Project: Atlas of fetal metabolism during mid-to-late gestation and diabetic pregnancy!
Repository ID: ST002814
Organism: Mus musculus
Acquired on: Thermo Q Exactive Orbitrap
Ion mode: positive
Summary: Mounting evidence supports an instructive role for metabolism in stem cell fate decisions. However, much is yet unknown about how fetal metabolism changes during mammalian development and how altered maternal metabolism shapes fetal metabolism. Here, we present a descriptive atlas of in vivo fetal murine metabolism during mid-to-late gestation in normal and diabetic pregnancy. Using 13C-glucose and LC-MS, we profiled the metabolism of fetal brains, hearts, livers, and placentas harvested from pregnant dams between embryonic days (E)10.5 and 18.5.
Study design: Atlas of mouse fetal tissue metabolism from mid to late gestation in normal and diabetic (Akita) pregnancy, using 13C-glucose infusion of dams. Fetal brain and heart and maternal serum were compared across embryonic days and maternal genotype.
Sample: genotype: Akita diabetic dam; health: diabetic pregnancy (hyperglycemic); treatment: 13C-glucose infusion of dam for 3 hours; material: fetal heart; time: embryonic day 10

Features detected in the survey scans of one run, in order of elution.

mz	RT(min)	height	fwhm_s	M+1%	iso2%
126.067	4.15	2.6e4	57	-	-
166.061	4.15	2.4e4	32	-	-
414.215	4.15	2.3e4	19	-	-
327.182	4.15	2.3e4	22	-	-
462.191	4.15	1.5e4	54	-	-
159.063	4.19	2.1e5	32	-	-
281.141	4.19	2.0e5	25	10	-
298.168	4.19	2.0e5	25	10	20
166.073	4.19	1.1e5	19	-	-
446.220	4.19	9.5e4	19	-	-
303.122	4.19	5.6e4	22	-	-
333.133	4.19	5.3e4	25	-	-
299.164	4.19	3.8e4	13	-	-
384.204	4.19	3.7e4	25	-	-
137.076	4.19	3.1e4	22	-	-
139.098	4.19	3.0e4	19	-	-
137.039	4.19	2.8e4	28	-	-
329.085	4.19	2.8e4	44	-	-
253.145	4.19	2.3e4	16	-	-
445.224	4.19	2.2e4	13	-	-
190.087	4.19	1.6e4	25	-	-
252.125	4.25	1.0e5	25	27	-
297.172	4.25	4.7e4	22	-	-
254.160	4.25	4.3e4	13	-	-
251.129	4.25	4.0e4	22	-	-
255.135	4.25	3.5e4	22	-	-
88.086	4.25	3.4e4	13	-	-
137.099	4.25	3.4e4	28	-	-
183.042	4.25	3.2e4	47	-	-
237.115	4.25	2.7e4	19	-	-
505.234	4.25	2.3e4	48	-	-
302.126	4.30	1.7e5	19	-	-
254.141	4.30	8.9e4	22	-	-
166.051	4.30	6.3e4	32	-	-
129.103	4.30	5.4e4	16	-	-
280.145	4.30	4.3e4	22	-	-
166.065	4.30	4.0e4	22	-	-
212.177	4.30	3.9e4	32	-	-
139.085	4.30	3.4e4	25	-	-
163.107	4.30	3.2e4	29	-	-
255.218	4.30	3.1e4	22	-	-
402.141	4.30	2.4e4	19	-	-
263.037	4.30	2.2e4	28	-	-
262.166	4.36	2.8e5	44	15	-
180.069	4.36	2.3e5	25	-	-
164.038	4.36	2.2e5	38	-	-
212.085	4.36	7.7e4	51	-	-
227.140	4.36	5.9e4	53	-	-
213.095	4.36	5.1e4	156	-	-
372.150	4.36	4.9e4	19	-	-
330.061	4.36	3.8e4	29	-	-
361.140	4.36	3.4e4	51	-	-
350.146	4.36	3.4e4	38	-	-
368.209	4.36	3.1e4	19	-	-
307.152	4.36	2.6e4	26	-	-
71.050	4.36	2.4e4	28	-	-
201.074	4.36	2.3e4	54	-	-
367.104	4.36	2.2e4	38	-	-
212.113	4.36	2.2e4	90	-	-
144.083	4.36	1.7e4	19	-	-
182.139	4.36	1.5e4	13	-	-
268.176	4.41	1.7e5	19	-	-
159.028	4.41	1.1e5	35	-	-
132.087	4.41	1.0e5	13	-	-
412.236	4.41	8.8e4	19	-	-
120.102	4.41	8.7e4	16	-	-
365.097	4.41	5.1e4	38	-	-
440.064	4.41	3.8e4	38	-	-
442.246	4.41	3.1e4	19	-	-
256.097	4.41	2.9e4	29	-	-
138.043	4.41	2.6e4	32	-	-
103.051	4.41	2.6e4	19	-	-
169.061	4.41	2.1e4	60	-	-
267.135	4.41	1.9e4	25	-	-
201.124	4.41	1.9e4	47	-	-
163.097	4.41	1.7e4	19	-	-
197.114	4.46	2.7e5	19	-	-
200.177	4.46	1.4e5	19	-	-
573.175	4.46	1.4e5	44	26	-
204.203	4.46	1.2e5	35	-	-
384.069	4.46	1.0e5	35	-	-
205.120	4.46	9.2e4	38	-	-
85.028	4.46	9.1e4	16	-	-
117.139	4.46	7.4e4	19	-	-
344.194	4.46	4.0e4	44	-	-
239.103	4.46	3.1e4	32	-	-
231.109	4.46	2.9e4	38	-	-
492.235	4.46	2.3e4	19	-	-
595.157	4.46	2.2e4	26	-	-
178.036	4.46	1.8e4	106	-	-
228.098	4.52	2.9e5	35	16	-
204.090	4.52	2.7e5	22	-	-
132.118	4.52	1.4e5	28	-	-
132.097	4.52	1.2e5	22	-	-
76.077	4.52	1.1e5	32	-	-
204.103	4.52	9.0e4	41	-	-
132.142	4.52	8.8e4	35	-	-
134.107	4.52	8.2e4	41	-	-
132.082	4.52	6.7e4	41	-	-
132.122	4.52	6.3e4	25	-	-
221.093	4.52	5.6e4	32	-	-
175.002	4.52	4.7e4	35	-	-
204.099	4.52	4.5e4	12	-	-
132.095	4.52	4.4e4	29	-	-
133.108	4.52	4.3e4	38	-	-
134.109	4.52	4.2e4	41	-	-
217.069	4.52	4.0e4	32	-	-
132.091	4.52	3.8e4	19	-	-
206.068	4.52	2.7e4	203	-	-
166.098	4.52	2.6e4	54	-	-
83.061	4.52	1.4e4	13	-	-
204.046	4.57	2.6e5	25	-	-
204.131	4.57	1.9e5	25	-	-
132.085	4.57	1.6e5	19	-	-
204.084	4.57	1.5e5	35	22	-
132.062	4.57	1.5e5	35	-	-
240.110	4.57	1.4e5	38	16	-
126.078	4.57	1.4e5	28	-	-
204.161	4.57	1.3e5	19	-	-
231.075	4.57	1.1e5	25	-	-
127.124	4.57	1.1e5	19	-	-
192.066	4.57	9.9e4	25	-	-
204.142	4.57	8.7e4	31	-	-
420.181	4.57	5.0e4	32	-	-
345.132	4.57	3.1e4	22	-	-
176.066	4.57	3.1e4	25	-	-
102.091	4.57	2.8e4	19	-	-
110.036	4.57	2.8e4	19	-	-
406.050	4.57	2.0e4	22	-	-
204.153	4.62	2.4e5	28	17	-
168.077	4.62	1.9e5	38	10	-
132.097	4.62	1.2e5	35	-	-
204.108	4.62	9.2e4	25	-	-
201.197	4.62	8.8e4	22	-	-
204.149	4.62	6.7e4	28	-	-
145.050	4.62	6.4e4	41	-	-
118.050	4.62	5.6e4	38	-	-
132.110	4.62	5.1e4	44	-	-
514.313	4.62	3.9e4	35	-	-
102.067	4.62	3.8e4	31	-	-
168.041	4.62	3.7e4	38	-	-
122.070	4.62	3.5e4	19	-	-
445.166	4.62	3.2e4	82	-	-
136.076	4.62	3.1e4	25	-	-
210.080	4.62	2.8e4	48	-	-
289.119	4.62	2.5e4	41	-	-
132.119	4.67	1.7e5	28	-	-
205.122	4.67	1.5e5	25	-	-
186.161	4.67	1.2e5	22	-	-
370.235	4.67	1.0e5	41	-	-
241.080	4.67	7.3e4	35	-	-
222.108	4.67	5.2e4	38	-	-
209.069	4.67	4.8e4	60	-	-
132.114	4.67	4.7e4	9	-	-
198.088	4.67	4.2e4	38	-	-
211.145	4.67	2.1e4	57	-	-
247.049	4.67	2.1e4	19	-	-
204.111	4.73	1.2e5	25	-	-
85.029	4.73	1.1e5	22	-	-
128.071	4.73	5.7e4	41	-	-
248.192	4.73	3.5e4	25	-	-
100.112	4.73	3.2e4	44	-	-
288.123	4.73	3.2e4	35	-	-
165.087	4.73	2.2e4	22	-	-
314.138	4.73	2.0e4	32	-	-
152.071	4.73	2.0e4	48	-	-
376.234	4.73	1.9e4	22	-	-
146.082	4.78	2.2e5	35	-	-
174.077	4.78	1.7e5	41	16	-
618.393	4.78	1.3e5	13	-	-
259.104	4.78	1.2e5	35	15	-
288.290	4.78	1.1e5	13	-	-
204.165	4.78	9.3e4	22	-	-
505.328	4.78	8.8e4	16	-	-
281.268	4.78	8.7e4	16	-	-
342.312	4.78	7.6e4	25	-	-
133.100	4.78	7.4e4	44	-	-
233.114	4.78	6.0e4	25	-	-
132.124	4.78	5.3e4	41	-	-
107.967	4.78	4.9e4	32	-	-
216.087	4.78	4.7e4	32	-	-
350.193	4.78	4.7e4	22	-	-
132.092	4.78	3.7e4	32	-	-
277.176	4.78	3.4e4	25	-	-
747.272	4.78	2.8e4	48	-	-
312.112	4.78	2.7e4	41	-	-
141.114	4.78	2.6e4	54	-	-
274.177	4.78	2.4e4	54	-	-
434.040	4.78	2.2e4	38	-	-
84.082	4.78	1.7e4	41	-	-
219.098	4.83	2.3e5	32	17	14
343.190	4.83	2.3e5	48	-	-
118.079	4.83	2.1e5	25	-	-
118.094	4.83	1.8e5	19	-	-
118.122	4.83	1.8e5	19	-	-
130.050	4.83	1.6e5	48	-	-
193.095	4.83	1.0e5	79	-	-
204.139	4.83	8.3e4	35	-	-
235.166	4.83	7.4e4	22	-	-
400.184	4.83	5.3e4	19	-	-
